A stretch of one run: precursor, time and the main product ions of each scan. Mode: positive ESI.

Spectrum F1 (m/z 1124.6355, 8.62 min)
120.080 (0.08)
148.080 (0.06)
217.133 (0.08)
245.129 (0.06)
342.181 (0.10)
455.265 (0.12)
472.292 (0.07)
583.324 (0.23)
752.469 (0.07)
781.461 (0.14)
827.429 (0.34)
880.529 (0.22)
926.498 (0.28)
1124.635 (1.00)

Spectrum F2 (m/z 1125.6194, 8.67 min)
120.081 (0.09)
148.075 (0.05)
148.080 (0.07)
148.085 (0.06)
217.133 (0.07)
245.129 (0.09)
342.181 (0.09)
427.270 (0.08)
455.265 (0.13)
556.313 (0.08)
584.308 (0.32)
782.445 (0.26)
927.483 (0.69)
1125.621 (1.00)

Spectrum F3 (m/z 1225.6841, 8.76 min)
120.081 (0.07)
148.075 (0.06)
148.080 (0.08)
148.085 (0.07)
217.134 (0.06)
342.181 (0.08)
427.271 (0.06)
455.265 (0.12)
472.293 (0.07)
583.324 (0.16)
754.450 (0.06)
882.509 (0.29)
926.499 (0.38)
1225.684 (1.00)

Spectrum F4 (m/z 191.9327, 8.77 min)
70.990 (0.18)
75.899 (0.21)
88.868 (0.21)
96.859 (0.17)
103.120 (0.21)
105.003 (0.29)
123.964 (1.00)
128.019 (0.39)
146.030 (0.56)

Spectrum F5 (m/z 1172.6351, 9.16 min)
120.081 (0.08)
148.078 (0.10)
148.084 (0.09)
217.134 (0.09)
245.128 (0.10)
427.271 (0.08)
455.266 (0.09)
472.293 (0.08)
486.271 (0.07)
583.324 (0.19)
682.394 (0.06)
781.460 (0.31)
974.498 (0.71)
1172.633 (1.00)

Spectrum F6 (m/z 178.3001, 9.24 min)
58.994 (0.68)
64.018 (0.65)
105.070 (1.00)

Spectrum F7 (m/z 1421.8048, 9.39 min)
197.128 (0.03)
217.133 (0.04)
298.176 (0.05)
342.181 (0.06)
397.245 (0.05)
427.270 (0.05)
455.265 (0.07)
472.292 (0.04)
583.324 (0.15)
926.498 (0.38)
950.572 (0.04)
1025.567 (0.03)
1078.630 (0.10)
1421.804 (1.00)

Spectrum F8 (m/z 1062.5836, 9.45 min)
183.149 (0.08)
215.139 (0.09)
308.197 (0.12)
391.234 (0.12)
409.245 (0.15)
519.293 (0.12)
537.303 (0.24)
610.356 (0.09)
620.340 (0.14)
638.351 (0.61)
834.471 (0.10)
848.451 (0.58)
852.483 (1.00)
1044.572 (0.17)

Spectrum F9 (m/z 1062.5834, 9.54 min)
215.139 (0.09)
308.197 (0.13)
391.234 (0.11)
409.244 (0.16)
519.292 (0.15)
537.303 (0.22)
610.355 (0.09)
619.344 (0.07)
620.340 (0.14)
638.350 (0.62)
834.471 (0.10)
848.451 (0.53)
852.482 (1.00)
1044.572 (0.16)

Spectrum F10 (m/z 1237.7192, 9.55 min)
120.081 (0.06)
217.133 (0.07)
245.128 (0.04)
342.181 (0.09)
427.270 (0.05)
455.265 (0.12)
472.291 (0.04)
583.324 (0.18)
696.409 (0.04)
766.485 (0.06)
894.544 (0.26)
926.498 (0.38)
1025.566 (0.06)
1237.719 (1.00)

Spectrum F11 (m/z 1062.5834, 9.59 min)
183.149 (0.08)
215.139 (0.08)
308.197 (0.11)
391.234 (0.13)
409.245 (0.14)
519.292 (0.14)
537.303 (0.21)
610.356 (0.09)
620.340 (0.14)
638.350 (0.62)
834.470 (0.10)
848.451 (0.58)
852.482 (1.00)
1044.571 (0.18)

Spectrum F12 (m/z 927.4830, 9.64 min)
148.069 (0.11)
148.074 (0.14)
148.079 (0.21)
148.085 (0.16)
148.095 (0.13)
169.133 (0.34)
229.154 (0.18)
338.134 (0.17)
360.192 (0.10)
409.208 (0.34)
437.203 (0.48)
572.272 (0.10)
600.267 (1.00)
699.335 (0.85)

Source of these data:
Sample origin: Escherichia coli
Acquired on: Orbitrap Fusion Lumos
Study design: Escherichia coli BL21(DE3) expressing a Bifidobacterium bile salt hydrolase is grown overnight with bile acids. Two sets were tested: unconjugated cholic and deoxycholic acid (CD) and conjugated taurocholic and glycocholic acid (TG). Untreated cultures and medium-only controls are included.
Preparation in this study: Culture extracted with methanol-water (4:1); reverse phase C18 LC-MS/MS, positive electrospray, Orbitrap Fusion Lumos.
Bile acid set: unconjugated (CD)
Genotype: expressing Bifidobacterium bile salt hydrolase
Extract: methanol-water (4:1)
Treatment: untreated
Strain: BL21(DE3)
Method: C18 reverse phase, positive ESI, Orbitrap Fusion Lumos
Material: bacterial culture
Study: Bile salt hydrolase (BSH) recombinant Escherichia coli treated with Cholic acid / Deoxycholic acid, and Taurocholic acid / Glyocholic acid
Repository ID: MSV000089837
